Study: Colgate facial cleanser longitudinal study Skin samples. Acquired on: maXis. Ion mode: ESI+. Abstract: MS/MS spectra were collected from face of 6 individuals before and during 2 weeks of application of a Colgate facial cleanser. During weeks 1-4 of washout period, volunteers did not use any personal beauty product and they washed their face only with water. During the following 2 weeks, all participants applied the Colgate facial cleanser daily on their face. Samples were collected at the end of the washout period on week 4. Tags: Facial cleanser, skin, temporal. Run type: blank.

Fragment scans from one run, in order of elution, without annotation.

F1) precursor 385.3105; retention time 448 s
385.3141:100 383.2795:100 125.0571:70 383.3084:65 217.1938:53 95.0845:51 97.0625:49 205.1951:42 245.1444:34 169.0498:34 275.1994:34 367.2882:31 175.1394:30 204.1791:29 121.0595:28 97.1018:27 231.2124:27 257.1343:25 109.1066:24 323.1478:24 383.7405:24 125.0198:23 349.2458:23 180.1002:23 259.1707:23 369.3039:22 264.2582:21 203.1707:20

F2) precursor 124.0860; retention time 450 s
124.0850:100 115.9657:3

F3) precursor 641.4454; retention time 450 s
455.3518:100 623.4288:87 639.4522:79 435.3213:76 639.4171:65 185.1321:55 169.0958:52 165.1274:45 469.3275:44 343.2083:41 163.0742:39 622.4407:39 351.2563:37 111.0797:37 167.1112:36 271.1548:36 317.1325:36 437.3348:35 625.4284:35 97.1006:34 127.1128:34 171.0862:33 176.1085:31 147.1161:31 376.2156:31 193.1183:30 269.1334:30 353.3224:30

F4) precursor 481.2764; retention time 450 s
481.2774:100 165.0920:27 479.3357:26 109.0999:21 313.0893:19 128.1123:18 177.1272:17 171.0999:17 211.1346:17 225.1531:17 195.0942:16 95.0760:15 193.1233:15 381.3071:15 145.1030:15 193.0847:15 336.1879:14 383.3217:14 316.0756:14 95.0479:14 437.0404:14 205.1212:13 479.2632:13 348.2317:13 425.3110:12 292.2736:12 248.1333:12 272.2319:12

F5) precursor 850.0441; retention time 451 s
808.0029:100 850.0490:54 847.5604:43 99.0828:22 563.9780:22 109.0630:19 237.2191:19 439.9927:19 524.9678:18 156.1181:18 543.9733:18 219.1200:17 275.2036:17 301.1755:16 427.3012:16 242.2853:16 288.1497:16 439.3004:15 477.2704:15 166.0998:15 809.0082:15 830.5408:15 432.9484:14 165.9394:14 329.9728:14 437.3131:14 445.2971:14 551.3303:14

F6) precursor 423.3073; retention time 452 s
423.3051:100 421.2890:21 286.1961:14 421.3336:13 139.1087:12 243.1812:11 185.1378:11 97.1031:11 215.1421:11 125.0561:10 403.2946:10 143.0611:10 151.1406:10 139.0326:10 253.2000:10 297.2162:9 386.3287:9 180.0928:9 336.2187:9 214.1608:9 223.0826:8 187.0952:8 334.2097:8 299.2684:8 342.2816:8 253.1228:7 251.1169:7 262.1350:7

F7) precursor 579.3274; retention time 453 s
262.9950:100 579.3343:52 180.9899:45 577.3909:30 244.9849:25 449.1943:25 235.0005:20 188.9959:19 505.2563:15 523.2682:14 291.0626:13 319.0534:13 263.9960:12 237.0525:12 349.1692:12 183.1032:10 375.1208:8 195.1055:8 393.1366:7 450.1924:7 293.1154:7 576.3951:7 217.1612:7 162.9800:7 209.1433:7 109.0989:7 177.0903:6 272.1921:6

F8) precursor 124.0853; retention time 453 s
124.0867:100 123.9645:13 124.0415:11 124.1536:4

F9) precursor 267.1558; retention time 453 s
267.1597:100 249.1368:24 147.1202:20 189.1245:16 157.1170:14 163.1116:12 233.2203:7 231.1998:4

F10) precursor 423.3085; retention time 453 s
423.3026:100 421.2866:47 201.1725:26 217.1920:26 125.0574:25 207.1725:22 390.3106:22 295.2509:21 97.0980:20 205.1943:19 319.2550:18 111.0779:18 163.0770:17 173.1286:17 303.1972:17 403.3094:16 122.0575:16 265.1893:16 113.0545:16 107.0909:15 191.1776:15 275.1961:15 241.1777:15 421.2329:15 203.0444:15 318.1914:15 215.1841:14 405.2891:14

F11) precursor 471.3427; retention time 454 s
471.3403:100 469.3552:24 179.1410:16 411.3270:16 133.1005:15 195.1390:14 202.1685:13 455.3325:13 201.1249:13 437.3561:12 275.2365:12 109.0314:12 251.1951:11 163.1135:11 127.0713:10 127.0952:10 412.3186:10 106.0776:10 87.0428:10 410.3450:10 167.1110:10 291.2633:10 313.2531:10 454.3295:9 160.0576:9 227.1636:9 328.3188:9 123.0857:9

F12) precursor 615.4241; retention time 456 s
615.4225:100 317.1642:39 613.3936:25 319.1825:15 315.2199:11 596.3900:10 259.0319:9 111.0808:8 454.3315:8 245.1424:8 259.1697:8 516.3008:8 215.1414:8 244.1560:8 597.4211:8 152.0581:7 99.0414:7 189.1587:7 313.2112:7 395.3254:7 426.3489:7 217.1510:7 155.0663:7 334.2621:7 394.2236:7 612.3947:7 121.1029:7 303.1890:7

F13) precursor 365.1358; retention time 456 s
365.1367:100 349.3118:15 363.2263:12 165.0945:11 211.1193:9 245.0913:8 327.2157:8 123.1146:8 99.0441:7 277.1320:7 136.1215:7 363.1817:7 278.1752:6 348.3117:6 265.1990:6 363.0989:4

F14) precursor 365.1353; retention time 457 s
365.1406:100 347.2982:12 153.0888:10 93.0727:9 163.1538:8 363.2842:7 326.3096:7 318.2357:7 255.1513:6 307.2731:6 363.1745:6 347.1812:5 335.1821:5 221.1072:4 303.2659:4 339.1162:3 253.1612:2

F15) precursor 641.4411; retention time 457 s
641.4351:100 455.3534:60 639.4575:43 453.3265:37 625.4492:31 435.3248:23 639.4008:20 436.3286:20 163.1142:20 133.0992:17 227.1243:17 213.1161:15 293.1885:15 593.3726:15 623.4276:15 197.0799:15 225.1629:15 207.1716:15 426.3481:14 437.3376:14 221.0898:13 411.3142:13 485.3298:13 638.4542:13 345.2013:13 315.2041:13 331.2182:12 585.4363:12

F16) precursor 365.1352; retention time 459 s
365.1330:100 363.2977:14 111.0777:12 244.1517:10 363.1755:9 209.1364:9 126.0966:8 233.1796:8 201.1566:7 109.0690:7 125.0652:7 349.2451:7 263.1550:6 235.1189:6 295.1400:5 181.1192:4 155.1026:2

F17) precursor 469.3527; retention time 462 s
469.3518:100 467.3348:18 467.3605:11 95.0848:9 291.2698:8 213.1130:7 433.3246:7 163.1531:6 311.2652:6 466.3166:6 169.0890:6 175.1164:6 121.0993:6 174.0907:6 113.0574:5 193.1191:5 171.1185:5 145.0812:5 253.1702:5 179.1461:5 97.0637:5 165.1265:5 126.0867:5 325.2295:5 187.1328:5 237.1590:5 149.1303:4 197.1504:4

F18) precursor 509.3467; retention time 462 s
509.3448:100 449.3409:21 165.1255:13 507.3164:11 417.3033:10 283.2381:10 189.1617:9 205.1617:9 450.3333:9 506.3515:9 188.1142:9 195.0627:8 319.2177:8 227.1327:8 191.1129:8 287.1621:8 187.1411:8 195.0984:8 490.3638:7 249.1490:7 95.0874:7 373.2878:7 495.3705:7 338.1710:7 507.4167:7 507.3623:7 161.0925:6 211.1341:6

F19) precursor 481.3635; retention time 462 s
481.3611:100 209.1200:12 479.3311:10 147.0833:10 81.0669:9 284.2710:8 149.1381:8 367.3038:8 127.0748:8 226.1228:8 179.1315:7 226.0480:7 283.2527:7 297.2616:7 119.0840:7 96.0875:7 250.1519:6 299.2556:6 393.2202:6 163.0745:6 143.0594:6 163.1087:6 349.1595:6 225.1019:6 183.0563:5 135.1178:5 347.2515:5 122.0989:5

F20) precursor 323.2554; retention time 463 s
323.2531:100 211.1316:16 97.0664:16 149.1252:15 237.1067:15 295.2571:14 251.2379:12 79.0557:12 277.1751:12 307.1566:11 321.1301:11 147.1130:10 219.1308:9 265.2485:9 121.0962:8 321.1562:8

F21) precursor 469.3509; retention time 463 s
469.3499:100 467.3354:17 191.1774:16 175.0974:10 193.0538:9 467.3711:9 212.2393:9 249.2622:8 187.1444:8 348.2715:8 408.3361:8 277.2910:8 368.3357:8 273.2970:7 97.0626:7 191.1316:7 261.1200:7 95.0833:7 239.2442:7 449.3643:7 313.2694:6 129.0662:6 197.1279:6 275.1584:6 111.0851:6 195.1023:6 453.3549:6 457.2416:6

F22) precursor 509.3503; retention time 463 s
509.3437:100 449.3456:18 507.3605:18 211.1338:16 507.3264:14 212.1315:13 193.1251:13 201.1611:10 165.0844:9 220.0546:9 495.3629:9 506.4106:9 310.1385:8 96.0497:8 175.1460:8 173.0965:8 204.1863:8 473.3648:8 319.2252:7 450.3521:7 239.1720:7 242.2838:7 259.2620:7 286.2458:7 453.3043:7 133.0869:6 185.1272:6 205.1209:6

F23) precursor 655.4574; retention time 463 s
415.2297:100 655.4521:91 653.4467:64 227.1310:57 467.3462:53 189.1115:45 637.4358:38 397.2138:33 468.3394:33 383.2104:32 313.2742:30 173.1344:27 653.5013:26 179.1036:25 123.1137:24 167.1128:24 619.4553:24 295.1526:23 313.1547:23 245.1352:22 202.1633:21 275.1323:21 481.3784:20 638.4686:20 259.1625:20 95.0868:19 247.1410:19 207.1360:19

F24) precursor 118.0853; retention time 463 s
118.0860:100 117.9590:16

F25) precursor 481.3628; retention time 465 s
481.3640:100 189.1142:13 479.3286:11 479.3629:10 227.1292:10 127.0770:9 395.2943:9 121.1065:8 171.0953:8 397.3142:8 376.2703:8 97.1046:7 293.2097:7 109.0617:7 181.1212:7 191.1098:7 195.0968:7 463.3661:7 329.2400:7 141.0490:6 310.2482:6 139.1417:6 182.1169:6 421.2784:6 201.1543:6 442.3326:6 205.1870:6 195.1155:5

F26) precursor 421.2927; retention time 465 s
421.2914:100 119.0829:6 225.1648:6 343.1007:6 179.1042:6 212.1466:6 277.2288:6 209.1112:5 120.0894:5 123.1116:5 419.2040:5 207.1277:5 180.1040:5 196.2074:5 405.3431:5 419.2683:4 108.0920:4 305.2173:4 313.2582:4 404.3138:3 251.0991:3 341.2902:3 243.1687:3 401.3028:3 185.1345:3 403.2729:2 184.0699:2 321.2039:2

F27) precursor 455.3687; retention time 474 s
455.3646:100 255.2093:10 453.3437:9 179.0695:9 111.1159:9 153.1332:8 310.2487:8 125.0948:8 189.1310:8 125.0609:8 261.1902:7 241.1744:7 437.3488:7 107.0830:7 199.1404:7 219.1337:7 413.3797:7 95.0872:7 227.1789:7 439.3531:7 232.1984:6 97.0988:6 112.1174:6 297.2145:6 414.2264:6 247.2117:6 233.1508:6 133.0975:5

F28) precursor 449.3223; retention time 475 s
449.3193:100 447.3011:8 188.1501:5 193.1239:5 262.1080:5 195.1018:4 83.0842:4 167.1417:4 447.2395:4 227.0842:3 432.3151:3 447.3570:3 323.2747:3 193.1552:3 137.0894:3 181.0833:3 251.2301:3 297.2353:3 167.0721:3 360.3251:3 249.1903:3 249.0732:2 351.2517:2 274.1937:2 393.3186:2 413.3403:2 261.0818:2 295.1948:2

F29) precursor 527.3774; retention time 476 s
467.3481:100 449.3399:49 187.1473:43 175.1433:37 151.1092:31 468.3503:27 227.1297:27 527.3712:24 269.2232:23 245.1341:23 201.1585:20 95.0853:20 509.3803:18 339.2854:17 176.1454:16 357.2374:15 450.3406:14 219.1714:14 329.2438:13 407.3281:12 217.1592:12 203.1728:12 189.1621:10 199.1509:10 125.0941:10 509.4327:10 121.1001:10 249.1871:9

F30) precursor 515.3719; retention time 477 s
515.3667:100 513.3525:80 191.1793:67 395.3291:46 313.2753:41 187.1474:38 203.1806:35 241.1451:34 191.1452:30 362.2404:30 247.1672:29 245.1373:28 189.1071:25 435.3179:24 381.2692:23 200.1295:23 513.3919:23 137.1274:21 177.1341:21 157.0856:21 497.4012:21 259.1442:20 437.3387:20 141.0611:19 314.2742:18 109.0990:18 133.0859:18 151.1103:17

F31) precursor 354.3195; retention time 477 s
331.2951:100 131.0904:48 155.1844:45 109.1004:44 313.3155:37 165.0904:34 239.2392:34 352.2899:32 313.2765:31 259.1670:24 110.0665:20 231.1454:18 271.2482:18

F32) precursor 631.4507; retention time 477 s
629.4443:100 629.4683:86 443.3564:84 183.1059:50 213.1105:49 245.1174:48 135.1136:46 177.0926:46 250.0541:44 359.2663:44 425.3599:43 615.4482:43 273.1849:42 278.1432:41 575.4238:41 629.3872:41 445.2797:41 275.2721:40 487.3887:40 98.1065:40 117.0891:39 178.0550:38 293.1253:38 393.2976:38 317.2154:37 370.2374:37 387.3189:37 317.1352:36

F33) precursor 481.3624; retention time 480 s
481.3631:100 479.3721:86 223.1299:71 479.3336:29 465.3570:16 99.0488:13 191.1072:13 209.1227:11 425.3304:11 479.2959:10 171.1188:10 293.2872:9 193.0849:9 137.1334:9 184.0681:8 227.1302:8 293.2225:8 325.2622:8 393.3618:8 321.3097:7 181.0951:7 199.1413:7 297.2098:7 161.1316:7 217.1244:6 165.1251:6 479.2663:6 406.7206:5

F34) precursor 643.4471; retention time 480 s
387.1993:100 227.1268:96 643.4449:87 213.1084:82 483.3665:78 317.1773:77 369.1914:72 641.4669:69 319.1912:40 624.4443:39 371.2393:38 396.3691:36 127.0776:35 455.3605:35 439.3736:34 625.4310:34 437.3471:33 388.2069:32 199.1009:32 160.1154:31 453.3475:30 623.4425:30 350.2751:29 232.1859:29 435.3668:29 137.0635:29 161.0947:29 295.1843:29

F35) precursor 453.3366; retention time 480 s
453.3311:100 451.3473:25 435.3327:24 451.2978:15 187.1613:12 415.3410:11 194.1239:10 235.1441:10 436.3912:10 147.1220:9 279.2638:9 335.2866:9 171.1114:9 333.2314:9 149.1247:9 210.1179:8 359.2635:8 248.2440:8 388.3337:8 304.2108:8 293.2811:8 367.2553:8 161.1323:8 293.2547:8 201.1635:8 165.1628:7 205.1944:7 253.1932:7

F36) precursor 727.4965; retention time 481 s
453.2424:100 227.1300:82 483.3665:71 691.4695:65 435.2297:65 283.1565:64 471.2556:62 727.4977:52 521.3778:51 265.1386:51 710.5004:48 692.4776:47 484.3744:44 724.4620:40 709.4889:39 539.3906:38 167.1132:37 725.4327:35 725.4805:35 171.1079:34 724.5353:33 723.4850:33 281.1642:32 454.2624:31 175.1569:29 239.1428:29 297.1391:29 281.2008:28

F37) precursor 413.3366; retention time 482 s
413.3367:100 125.0576:73 275.2755:56 253.1919:30 385.3444:27 144.0708:25 393.3381:22 411.3599:22 354.2948:20 131.0788:19 143.0732:18 111.1102:17 227.1657:17 181.0847:17 163.1487:15 185.1240:15 276.2709:14 267.1319:14 177.1648:13 119.0818:13 189.1644:13 268.2750:13 216.0918:12 219.2094:12 299.2032:11 135.0715:11 225.1464:11 299.2333:11

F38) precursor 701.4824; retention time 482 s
701.4738:100 227.1282:87 699.4772:60 445.2369:56 403.2468:46 109.1031:44 467.3805:39 407.3046:38 425.2670:38 637.4544:38 484.3568:37 683.4818:37 401.2274:36 183.1036:33 145.1055:32 185.1262:30 402.2336:29 446.2543:28 209.1231:27 381.2249:26 427.2223:25 428.2306:25 517.3553:24 123.0811:24 513.3766:24 261.1757:24 229.1414:23 319.1930:23

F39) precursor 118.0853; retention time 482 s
118.0857:100 118.5223:9 118.3268:7

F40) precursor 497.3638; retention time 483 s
497.3614:100 495.3942:18 137.0970:17 381.2722:14 382.2757:14 483.3635:13 99.0426:12 171.0981:11 165.1302:10 465.3517:10 109.0631:9 181.0948:9 427.3442:9 91.0439:9 97.1010:9 447.3860:9 177.1745:9 240.2413:9 337.3255:9 243.1274:8 166.1195:8 233.1502:8 156.1108:8 205.1926:8 241.1989:8 209.1144:8 268.2825:8 343.2719:7

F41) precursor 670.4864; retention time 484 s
425.3408:100 213.1120:72 107.0828:70 159.1151:70 467.3668:67 651.4466:66 271.1784:62 227.1215:59 189.1094:52 208.1043:49 667.4462:49 393.3535:46 135.0766:45 213.1578:45 109.0624:44 171.1075:42 415.0301:42 459.3092:41 511.3631:41 429.2516:40 161.1305:40 371.1891:39 127.0752:39 373.2205:38 343.2353:37 225.1234:35 275.1426:34 125.0563:34

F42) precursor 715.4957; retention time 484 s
713.4623:100 439.2404:97 227.1243:88 214.1234:51 457.2479:49 483.3740:49 697.4979:49 459.2645:47 455.3755:45 346.2424:44 271.1684:42 437.3470:42 321.2406:40 676.4826:39 227.1464:38 280.1832:37 327.2922:37 418.2258:37 439.3618:36 712.5385:36 291.1539:36 387.1533:35 240.0975:34 359.1718:34 443.3305:34 698.4871:34 244.1214:33 441.2415:33

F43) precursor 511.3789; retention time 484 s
203.1761:100 191.1786:60 451.3542:57 511.3721:56 263.2001:55 189.1624:37 453.3757:36 509.3841:34 177.1637:31 452.3560:30 201.1641:29 161.1274:28 163.1493:25 249.1803:23 187.1458:22 211.1304:20 192.1865:20 235.1655:18 508.3558:18 97.0680:17 178.1624:17 419.3250:17 229.1938:16 215.1783:16 191.1006:16 261.1836:16 392.3396:15 173.1302:15

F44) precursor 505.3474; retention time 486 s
505.3457:100 223.1285:8 503.3418:7 503.2769:3 390.3198:3 95.0512:3 179.1060:3 227.1193:3 257.1603:3 503.3939:2 224.1253:2 195.1056:2 249.1085:2 209.1504:2 245.0743:2 427.2986:2 231.1364:2 488.3586:2 217.1190:2 348.3418:2 252.1294:2 442.3813:2 121.1045:2 415.2843:2 199.1499:2 370.2719:2 502.9191:2 489.3450:1

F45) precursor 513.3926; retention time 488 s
513.3991:100 95.0882:67 453.3761:67 265.2469:60 191.1749:58 510.4024:51 497.3733:41 153.0881:40 195.1041:40 259.1418:38 459.3098:37 203.1818:36 299.1679:36 494.3847:36 135.0758:35 424.3504:35 511.3269:34 511.3896:33 121.1008:33 261.1913:32 411.3191:32 183.0909:30 189.1658:30 135.1151:28 164.1130:28 313.2784:28 319.2002:28 353.3212:27

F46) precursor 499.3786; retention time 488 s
499.3714:100 497.3541:56 191.1097:35 97.0627:34 209.1125:32 484.3729:32 182.1235:29 483.3627:27 465.3517:25 171.1087:24 459.3246:20 479.3891:20 189.1093:18 199.1377:18 201.1386:18 496.3946:18 467.3659:17 181.0470:17 159.1159:17 329.2059:17 449.3627:16 167.1022:16 169.1178:16 279.1525:14 451.3875:14 315.2318:13 177.1296:13 439.3663:13

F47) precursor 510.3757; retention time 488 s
508.3635:100 507.3578:97 508.3958:77 207.0993:56 507.4029:50 109.0979:40 299.2009:30 153.1012:29 227.1215:29 493.3949:28 99.0428:27 227.1400:23 191.1062:23 209.1119:23 332.2956:22 461.9738:22 167.1136:21 287.1977:20 213.1587:19 239.1623:19 187.1477:18 281.1633:18 235.1752:18 240.1804:18 495.4089:18 179.0746:17 352.3344:17 143.1096:16

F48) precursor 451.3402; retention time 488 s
449.3196:100 451.3380:80 389.3152:21 147.1219:14 159.1213:11 188.1484:11 295.2894:10 355.1782:10 153.1570:9 151.0712:9 125.0971:9 133.1030:8 233.1562:8 195.1768:8 177.0847:7 197.1576:7 193.1197:6 367.2792:5 393.3520:5 213.1149:4 194.0561:4 167.1411:3

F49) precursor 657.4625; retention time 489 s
283.1476:100 451.3577:83 118.0866:75 191.1046:71 437.3565:67 655.4776:64 229.0836:62 383.1979:60 127.0734:59 329.1977:55 111.1171:54 233.1570:54 639.4435:53 455.2557:52 456.3814:52 507.3705:52 218.0996:51 515.3637:51 335.0670:50 467.3556:49 351.2767:48 407.2743:48 221.1192:47 403.2624:46 385.2340:45 340.2105:45 229.1406:44 293.1666:43

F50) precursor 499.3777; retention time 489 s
499.3752:100 465.3602:79 497.3532:73 209.1144:42 466.3688:38 195.1064:29 447.3882:25 107.0831:23 383.2864:23 99.0428:22 460.3199:22 483.3633:21 167.1024:21 239.1445:21 193.0854:20 271.2344:20 496.3748:20 241.1385:19 189.1221:19 169.0829:19 262.2238:18 197.1249:18 343.2688:17 210.1183:17 312.1643:17 322.2556:16 459.3239:16 152.1171:16

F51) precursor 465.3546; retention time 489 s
463.3363:100 465.3607:59 193.1196:34 209.1158:28 175.1088:19 273.2092:13 407.3717:13 107.0885:12 347.2179:12 135.1188:12 177.0969:12 139.0715:11 201.1280:11 211.1351:11 445.3727:11 208.1075:11 400.3602:11 409.3469:11 175.1478:10 189.1006:10 149.1008:10 282.0506:10 462.3710:10 427.3630:10 191.1080:9 258.2290:9 423.3244:9 225.1083:9
